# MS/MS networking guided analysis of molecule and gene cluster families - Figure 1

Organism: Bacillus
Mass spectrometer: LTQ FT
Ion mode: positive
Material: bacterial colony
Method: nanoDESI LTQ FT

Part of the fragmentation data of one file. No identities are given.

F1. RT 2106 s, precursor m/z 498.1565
ABUNDANT: 335.225, 351.323, 369.249, 377.084, 437.182, 479.293, 480.248, 481.321
LESS ABUNDANT: 365.156, 368.192, 378.214, 382.253, 383.183, 384.185, 398.433, 438.239, 453.231, 454.199

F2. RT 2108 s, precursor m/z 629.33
ABUNDANT: 569.207, 610.323, 611.341, 612.347
LESS ABUNDANT: 466.275, 467.307, 477.154, 497.329, 499.338, 500.327, 509.174, 513.308, 514.309, 515.119, 568.333, 584.399, 598.313, 619.461

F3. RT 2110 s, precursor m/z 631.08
ABUNDANT: 612.314, 613.349, 614.327
LESS ABUNDANT: 288.251, 436.827, 468.320, 483.178, 484.274, 499.303, 501.306, 502.385, 515.258, 516.257, 568.425, 570.215, 573.082, 586.190, 587.398

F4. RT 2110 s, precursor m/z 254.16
ABUNDANT: 194.241, 195.133, 237.162
LOW ABUNDANCE: 212.266, 220.116, 235.139, 236.220

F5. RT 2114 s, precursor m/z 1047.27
ABUNDANT: 707.490, 708.511, 709.508, 723.398, 800.571, 801.507, 802.481, 932.701, 1027.640, 1028.669
LESS ABUNDANT: 463.347, 464.389, 803.563, 815.551, 816.561, 933.694, 973.749, 1029.559

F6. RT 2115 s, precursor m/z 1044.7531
ABUNDANT: 463.363, 707.551, 708.608, 800.503, 801.543, 931.587, 1026.611, 1027.656
LESS ABUNDANT: 391.475, 594.413, 693.491, 728.569, 814.477, 932.520, 945.632, 972.669, 973.732, 1016.665

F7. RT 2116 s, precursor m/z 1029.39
ABUNDANT: 867.229, 969.290
LESS ABUNDANT: 705.294, 786.568, 825.189, 849.360, 868.130, 970.282, 1011.426
LOW ABUNDANCE: 687.339, 714.608, 784.538, 800.398, 917.365, 931.623, 955.293, 1010.491, 1012.635

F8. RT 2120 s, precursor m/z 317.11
ABUNDANT: 272.276, 298.151, 299.145, 300.263
LESS ABUNDANT: 205.156, 226.165, 228.156, 254.293, 259.151, 270.316, 274.166, 280.265, 288.029, 301.205, 309.077
LOW ABUNDANCE: 202.224, 257.232, 282.339

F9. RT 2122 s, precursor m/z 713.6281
ABUNDANT: 429.123, 527.299, 696.354, 697.334
LESS ABUNDANT: 210.151, 211.043, 528.262, 535.237, 552.231, 553.246, 585.354, 595.290, 599.354, 654.246, 670.324, 698.406
LOW ABUNDANCE: 567.324, 594.290

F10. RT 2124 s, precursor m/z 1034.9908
ABUNDANT: 685.412, 877.420, 1018.255, 1019.176
LESS ABUNDANT: 441.399, 554.409, 596.314, 667.391, 695.339, 705.872, 711.467, 769.347, 792.578, 808.574, 905.419, 923.596, 976.010, 1020.581

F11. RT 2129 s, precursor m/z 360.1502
ABUNDANT: 299.014, 341.236, 342.294, 343.387
LESS ABUNDANT: 213.186, 228.158, 239.106, 240.093, 246.238, 269.166, 270.132, 300.122, 313.387, 323.253, 325.238, 344.290, 351.025
LOW ABUNDANCE: 245.077

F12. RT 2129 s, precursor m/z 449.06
ABUNDANT: 223.024, 381.161, 402.937
LESS ABUNDANT: 430.218, 431.219
LOW ABUNDANCE: 162.953, 320.203, 329.081, 331.293, 332.266, 342.790, 359.097, 365.215, 389.167, 404.211, 405.200, 418.200, 432.182

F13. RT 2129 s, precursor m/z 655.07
ABUNDANT: 525.307, 526.343, 539.254, 636.336, 637.253, 638.252
LESS ABUNDANT: 507.430, 509.232, 510.431, 521.219, 527.366, 540.334, 541.380, 592.401, 596.418, 610.396, 635.713, 645.231

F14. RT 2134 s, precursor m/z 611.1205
ABUNDANT: 566.300, 592.309, 593.298
LESS ABUNDANT: 365.827, 367.164, 448.240, 449.291, 460.106, 481.423, 483.276, 495.328, 497.180, 510.389, 550.216, 551.195, 580.446, 594.254, 600.934

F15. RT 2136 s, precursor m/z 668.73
ABUNDANT: 326.170, 488.242, 521.332, 527.207, 539.331, 553.350, 649.298, 650.348, 651.436
LESS ABUNDANT: 528.204, 549.182, 550.305, 552.220, 623.305, 624.331, 625.429, 633.404, 652.417

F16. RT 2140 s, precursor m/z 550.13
ABUNDANT: 429.314, 531.226, 532.200, 533.307, 548.619
LESS ABUNDANT: 206.961, 208.159, 387.134, 420.229, 430.225, 434.130, 436.307, 488.956, 505.244, 506.187, 513.283, 539.763, 540.610

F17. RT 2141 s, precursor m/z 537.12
ABUNDANT: 518.252, 519.250, 535.597
LESS ABUNDANT: 374.106, 380.325, 407.260, 417.040, 447.170, 464.378, 474.046, 476.264, 477.171, 494.237, 507.200, 520.275
LOW ABUNDANCE: 408.331, 424.315, 492.342

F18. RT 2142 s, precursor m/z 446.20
ABUNDANT: 429.232
LESS ABUNDANT: 330.224, 355.007, 428.256, 430.364
LOW ABUNDANCE: 328.276, 355.905, 411.237, 427.203

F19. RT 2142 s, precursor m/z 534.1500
ABUNDANT: 191.999
LESS ABUNDANT: 191.082, 362.180, 365.132, 416.322, 515.308, 516.408, 532.593
LOW ABUNDANCE: 354.362, 371.027, 403.331, 414.270, 418.356, 443.112, 489.273, 490.248, 498.275, 517.394

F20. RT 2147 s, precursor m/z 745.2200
ABUNDANT: 527.358, 700.320, 726.313, 727.315, 728.349
LESS ABUNDANT: 402.123, 565.287, 583.294, 597.269, 613.330, 615.256, 616.331, 625.326, 629.314, 631.178, 684.260, 701.211, 714.433

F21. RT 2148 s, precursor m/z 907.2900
ABUNDANT: 564.118, 565.076, 770.385, 787.135, 862.491, 888.422, 889.367, 890.458
LESS ABUNDANT: 403.088, 612.350, 613.192, 745.369, 774.884, 778.422, 792.305, 863.499, 864.531, 887.443

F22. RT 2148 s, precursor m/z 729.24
ABUNDANT: 613.376, 710.349, 711.302
LESS ABUNDANT: 224.147, 386.157, 500.337, 527.397, 543.112, 566.393, 581.215, 597.335, 600.274, 608.190, 614.302, 684.406, 685.476, 693.238, 712.420

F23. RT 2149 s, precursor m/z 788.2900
ABUNDANT: 769.289, 770.441
LESS ABUNDANT: 445.236, 640.373, 641.284, 655.508, 656.384, 658.491, 659.295, 667.259, 672.401, 743.410, 744.395, 771.443, 778.791
LOW ABUNDANCE: 421.328, 607.206, 777.984

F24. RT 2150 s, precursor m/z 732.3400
ABUNDANT: 509.173, 569.197, 671.162, 713.309, 714.372
LESS ABUNDANT: 227.099, 389.191, 407.181, 527.294, 551.237, 585.375, 602.343, 611.245, 612.234, 672.164, 687.346, 688.369, 715.340

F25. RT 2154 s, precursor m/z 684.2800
ABUNDANT: 407.133, 466.835, 504.303, 527.178, 528.279, 665.590, 666.449, 667.456
LESS ABUNDANT: 341.190, 408.194, 445.384, 552.030, 568.322, 570.471, 623.147, 639.386, 641.460, 664.773

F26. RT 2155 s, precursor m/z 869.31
ABUNDANT: 527.230, 808.299, 850.264, 851.302
LESS ABUNDANT: 688.276, 697.224, 705.145, 706.207, 707.234, 748.201, 809.343
LOW ABUNDANCE: 543.178, 650.381, 689.265, 754.670, 824.395, 825.326, 852.332

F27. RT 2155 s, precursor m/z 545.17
ABUNDANT: 365.170, 526.263, 527.298, 528.360
LESS ABUNDANT: 364.079, 382.254, 383.302, 411.307, 413.331, 430.318, 431.229, 446.277, 447.289, 485.305, 509.327, 529.454, 535.127, 536.093

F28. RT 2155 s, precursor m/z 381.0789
ABUNDANT: 202.111, 203.199, 366.217
LESS ABUNDANT: 364.271
LOW ABUNDANCE: 227.191, 250.220, 268.187, 339.325, 365.368, 367.312

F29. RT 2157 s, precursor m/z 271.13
ABUNDANT: 182.091, 200.203, 211.219, 253.177
LESS ABUNDANT: 225.180, 252.128, 254.275
LOW ABUNDANCE: 165.113, 207.192, 212.227, 228.207

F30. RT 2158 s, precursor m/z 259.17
ABUNDANT: 140.180, 141.097, 214.200, 240.139, 241.112, 242.144
LESS ABUNDANT: 104.143, 197.238, 213.105, 222.132, 223.197
LOW ABUNDANCE: 90.113, 142.180, 198.200, 215.247, 224.261, 229.127, 251.299

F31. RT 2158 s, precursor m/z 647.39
ABUNDANT: 527.236, 628.305, 629.278
LESS ABUNDANT: 499.381, 500.432, 517.330, 518.270, 526.148, 531.294, 533.354, 547.312, 586.381, 602.253, 603.172, 610.382, 611.520, 630.447, 631.557

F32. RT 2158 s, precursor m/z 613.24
ABUNDANT: 594.319, 595.385, 596.367
LESS ABUNDANT: 461.126, 465.433, 481.260, 483.190, 484.329, 485.341, 493.316, 497.225, 498.355, 499.308, 500.275, 544.261, 566.092, 568.268, 569.330

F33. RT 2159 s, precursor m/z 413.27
ABUNDANT: 301.288, 353.234, 394.252, 395.307
LESS ABUNDANT: 212.183, 233.110, 241.109, 293.235, 299.345, 322.319, 323.131, 330.167, 350.313, 352.281, 368.293, 382.202, 396.209, 403.413

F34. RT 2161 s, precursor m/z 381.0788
ABUNDANT: 201.137, 202.220, 362.139
LESS ABUNDANT: 296.222, 320.236, 344.052, 345.268, 363.284, 364.376
LOW ABUNDANCE: 133.124, 166.031, 180.210, 199.864, 289.355, 321.191, 337.112, 338.929, 371.041

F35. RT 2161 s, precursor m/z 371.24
ABUNDANT: 254.246
LESS ABUNDANT: 281.096
LOW ABUNDANCE: 250.098, 255.250, 283.338, 352.092, 353.168, 354.268, 363.054

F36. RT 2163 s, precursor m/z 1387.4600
ABUNDANT: 611.367, 796.408, 810.242, 829.194, 899.846, 1043.836, 1101.353, 1110.703, 1166.024, 1223.435, 1313.512, 1321.937, 1333.265, 1366.096, 1367.254, 1368.500, 1369.477, 1370.575

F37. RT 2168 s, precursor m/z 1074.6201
ABUNDANT: 723.476, 830.460, 961.634
LESS ABUNDANT: 479.346, 610.442, 724.509, 758.541, 831.456, 1002.672, 1046.646, 1056.629
LOW ABUNDANCE: 708.583, 732.491, 829.788, 961.017, 962.572, 976.676, 1003.742

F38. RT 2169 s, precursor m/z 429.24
ABUNDANT: 385.268, 410.258, 411.261
LESS ABUNDANT: 228.205, 249.187, 257.259, 297.329, 300.272, 301.296, 328.077, 337.970, 348.056, 368.134, 369.158, 370.410, 412.226, 419.220, 420.083

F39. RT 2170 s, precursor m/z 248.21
ABUNDANT: 118.131, 131.173
LESS ABUNDANT: 230.229
LOW ABUNDANCE: 129.136, 229.225, 231.199

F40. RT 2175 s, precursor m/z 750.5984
ABUNDANT: 731.316, 732.292, 733.319
LESS ABUNDANT: 246.063, 406.852, 565.741, 603.413, 618.155, 621.344, 629.262, 630.125, 634.389, 635.370, 660.243, 689.401, 705.198, 706.322, 740.754

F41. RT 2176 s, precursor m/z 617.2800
ABUNDANT: 598.326, 599.278, 600.257
LESS ABUNDANT: 454.274, 469.323, 470.233, 487.364, 488.499, 496.326, 503.383, 526.356, 527.315, 544.368, 554.404, 556.223, 572.368, 573.352, 586.356

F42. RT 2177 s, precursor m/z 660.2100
ABUNDANT: 544.228, 615.253, 641.430, 642.379, 643.362
LESS ABUNDANT: 512.861, 513.843, 527.301, 528.280, 530.301, 539.378, 543.230, 570.279, 599.235, 616.407, 623.938, 625.378, 650.279

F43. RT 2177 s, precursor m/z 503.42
ABUNDANT: 484.281, 485.240, 486.295
LESS ABUNDANT: 355.222, 356.248, 371.255, 385.362, 387.217, 388.388, 389.349, 406.369, 413.217, 431.154, 441.448, 459.408, 467.269, 493.260, 494.223

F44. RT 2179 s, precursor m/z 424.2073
ABUNDANT: 250.189, 251.154, 407.230, 408.261
LESS ABUNDANT: 233.219, 409.210
LOW ABUNDANCE: 232.253, 234.271, 252.311, 335.993, 345.272, 372.116, 390.231, 391.265

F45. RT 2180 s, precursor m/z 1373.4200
ABUNDANT: 747.161, 867.304, 983.314, 1030.421, 1037.907, 1074.264, 1183.715, 1227.398, 1234.833, 1241.934, 1266.107, 1277.216, 1300.550, 1309.645, 1353.513, 1354.562, 1355.880, 1356.756

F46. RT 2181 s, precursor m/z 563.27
ABUNDANT: 544.334, 545.257, 546.161, 553.128
LESS ABUNDANT: 415.292, 434.192, 443.094, 444.233, 446.280, 447.324, 448.238, 449.287, 502.335, 503.222, 518.241, 527.329, 532.525, 547.228

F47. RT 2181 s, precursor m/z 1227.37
ABUNDANT: 1182.118, 1196.207, 1205.687, 1208.504, 1209.471, 1210.405
LESS ABUNDANT: 660.305, 722.273, 868.354, 909.271, 1010.173, 1029.305, 1040.362, 1137.597, 1146.508, 1191.120, 1195.425, 1211.344

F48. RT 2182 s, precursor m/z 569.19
ABUNDANT: 455.346, 509.169, 550.243, 551.247, 552.237
LESS ABUNDANT: 226.102, 347.230, 407.193, 438.216, 440.192, 449.173, 453.312, 454.287, 478.147, 479.399, 525.109, 526.397, 538.352

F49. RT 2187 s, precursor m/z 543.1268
ABUNDANT: 409.148, 444.194, 524.233, 525.218
LESS ABUNDANT: 200.080, 201.152, 293.015, 363.336, 410.271, 430.296, 445.157, 508.305, 526.184, 533.123
LOW ABUNDANCE: 412.446, 428.282, 429.177, 507.261

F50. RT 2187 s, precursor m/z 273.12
ABUNDANT: 156.149, 264.154
LESS ABUNDANT: 183.165, 192.239, 255.134
LOW ABUNDANCE: 182.132, 201.098, 213.195, 254.150, 263.092

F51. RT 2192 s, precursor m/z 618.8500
ABUNDANT: 599.576, 600.299, 601.371, 609.502
LESS ABUNDANT: 372.106, 470.529, 485.197, 486.298, 488.331, 490.368, 502.477, 503.500, 536.104, 574.440, 575.377, 582.373, 587.590, 588.714

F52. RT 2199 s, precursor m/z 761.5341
ABUNDANT: 742.288, 743.352, 744.279
LESS ABUNDANT: 418.231, 419.259, 527.389, 599.135, 613.320, 614.334, 632.415, 641.228, 646.317, 680.356, 700.308, 716.278, 717.373, 718.397, 731.146

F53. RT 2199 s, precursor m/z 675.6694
ABUNDANT: 407.198, 467.042, 527.251, 555.187, 656.270, 657.304, 658.321
LESS ABUNDANT: 409.064, 423.206, 528.236, 547.281, 559.305, 560.340, 614.197, 615.150, 630.233, 631.311, 632.323

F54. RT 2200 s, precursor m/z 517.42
ABUNDANT: 345.425, 346.198, 354.268, 426.373, 427.336, 435.080, 435.880, 498.171, 499.211, 500.295, 508.559
LESS ABUNDANT: 389.350, 397.141, 456.972, 472.200, 473.233, 474.278, 501.394

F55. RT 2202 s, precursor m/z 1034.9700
ABUNDANT: 990.391, 1015.555, 1016.509, 1017.595
LESS ABUNDANT: 528.087, 710.594, 711.475, 789.522, 803.544, 805.602, 886.542, 888.273, 902.691, 935.316, 961.868, 968.653, 998.462, 1018.574

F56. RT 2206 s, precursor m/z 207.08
ABUNDANT: 188.213, 189.231
LESS ABUNDANT: 135.075, 147.097, 190.148
LOW ABUNDANCE: 163.100, 175.214

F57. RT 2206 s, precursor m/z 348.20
ABUNDANT: 185.208, 329.167, 330.226
LESS ABUNDANT: 203.170, 213.226, 227.069, 231.067, 232.224, 257.235, 258.273, 287.254, 302.256, 317.352, 318.258, 331.253
LOW ABUNDANCE: 186.113, 319.266, 339.657

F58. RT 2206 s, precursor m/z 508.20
ABUNDANT: 347.226
LESS ABUNDANT: 345.228, 407.225, 417.258, 426.259, 489.281, 490.279
LOW ABUNDANCE: 336.145, 365.189, 378.196, 379.375, 449.381, 463.336, 471.291, 477.261, 479.178, 491.416, 498.147

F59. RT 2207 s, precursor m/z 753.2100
ABUNDANT: 734.326, 735.351, 736.313
LESS ABUNDANT: 410.242, 429.219, 606.367, 622.318, 623.320, 624.357, 634.477, 637.360, 638.395, 639.396, 652.356, 691.360, 708.469, 709.334, 717.287

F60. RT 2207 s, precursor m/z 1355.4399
ABUNDANT: 1191.275, 1192.353, 1293.301, 1294.263, 1295.285
LESS ABUNDANT: 867.355, 1011.238, 1012.432, 1029.276, 1030.323, 1173.345, 1174.367, 1193.373, 1233.276
LOW ABUNDANCE: 1031.359, 1234.278, 1296.370, 1335.496

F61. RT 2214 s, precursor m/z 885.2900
ABUNDANT: 543.173, 866.288, 867.453, 868.376
LESS ABUNDANT: 530.888, 542.091, 629.381, 671.371, 713.296, 737.541, 755.389, 769.231, 770.336, 841.393, 842.534, 843.491, 850.465, 865.483

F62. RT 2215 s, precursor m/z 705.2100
ABUNDANT: 362.184, 363.231, 527.338, 543.246, 686.379, 687.357, 688.339
LESS ABUNDANT: 361.297, 525.214, 526.100, 574.333, 589.302, 590.267, 591.356, 645.242, 661.265, 662.220, 685.423

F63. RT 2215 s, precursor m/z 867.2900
ABUNDANT: 705.187, 807.396, 808.358, 848.352, 849.296
LESS ABUNDANT: 525.255, 543.312, 599.413, 687.457, 695.315, 706.190, 739.442, 746.069, 778.512, 806.526, 850.472
LOW ABUNDANCE: 689.464, 837.808

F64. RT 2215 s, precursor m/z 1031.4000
ABUNDANT: 527.294, 868.331, 970.311, 971.253
LESS ABUNDANT: 706.263, 850.173, 867.276, 869.513, 969.567, 1012.323
LOW ABUNDANCE: 688.367, 707.498, 786.389, 834.410, 910.222, 911.334, 972.292, 1013.270

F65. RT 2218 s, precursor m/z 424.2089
ABUNDANT: 250.206, 406.219, 407.246
LESS ABUNDANT: 232.175, 371.230, 408.372
LOW ABUNDANCE: 233.242, 251.208, 389.220, 390.287

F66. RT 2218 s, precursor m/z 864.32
ABUNDANT: 845.236, 846.352, 847.313
LESS ABUNDANT: 359.174, 521.235, 633.369, 689.292, 716.514, 718.301, 735.302, 744.359, 748.541, 750.323, 803.164, 818.482, 819.398, 820.256, 828.405

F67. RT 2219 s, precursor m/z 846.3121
ABUNDANT: 325.082, 801.510, 827.350, 828.358, 829.339
LESS ABUNDANT: 503.301, 504.310, 569.121, 689.476, 690.385, 699.421, 730.302, 772.249, 785.298, 802.647, 810.386, 817.478, 830.442

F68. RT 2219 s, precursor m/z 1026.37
ABUNDANT: 878.451, 897.462, 1006.604, 1007.549, 1008.431, 1009.321
LESS ABUNDANT: 689.321, 851.432, 879.499, 893.547, 894.495, 895.432, 896.404, 898.359, 906.197, 965.281, 981.353, 982.213

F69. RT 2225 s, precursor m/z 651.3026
ABUNDANT: 535.226, 607.236, 632.187, 633.278, 634.273
LESS ABUNDANT: 429.210, 489.278, 504.296, 521.334, 531.200, 537.281, 538.477, 589.959, 591.125, 592.303, 606.194, 608.371, 616.288

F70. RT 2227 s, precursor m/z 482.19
ABUNDANT: 369.209, 437.287, 438.225, 463.234, 464.250, 465.258
LESS ABUNDANT: 312.005, 319.188, 335.294, 350.237, 353.101, 354.270, 367.345, 368.247, 382.293, 421.210, 436.514, 473.005

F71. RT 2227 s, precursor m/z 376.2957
ABUNDANT: 118.118, 140.185, 258.208, 315.334, 331.101, 357.164, 358.243, 359.288
LESS ABUNDANT: 197.219, 228.090, 244.119, 248.187, 259.161, 261.200, 286.140, 294.276, 340.309, 345.346

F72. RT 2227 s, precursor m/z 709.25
ABUNDANT: 365.186, 366.206, 690.385, 691.321, 692.321
LESS ABUNDANT: 367.319, 423.271, 527.395, 548.193, 576.376, 594.332, 648.298, 664.414, 665.227, 666.401, 672.267, 678.239, 707.602

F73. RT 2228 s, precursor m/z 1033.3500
ABUNDANT: 527.295, 528.273, 1014.622, 1015.572
LESS ABUNDANT: 529.326, 709.512, 787.575, 788.654, 789.572, 802.506, 919.556, 972.161, 989.227, 1004.705, 1016.535
LOW ABUNDANCE: 847.426, 988.376, 1013.976

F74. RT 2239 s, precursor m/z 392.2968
ABUNDANT: 373.236, 374.164
LESS ABUNDANT: 215.267, 216.169, 233.233, 234.261, 251.249, 274.148, 276.335, 347.246, 355.134
LOW ABUNDANCE: 226.234, 245.173, 272.190, 320.240, 331.179, 333.250, 348.306
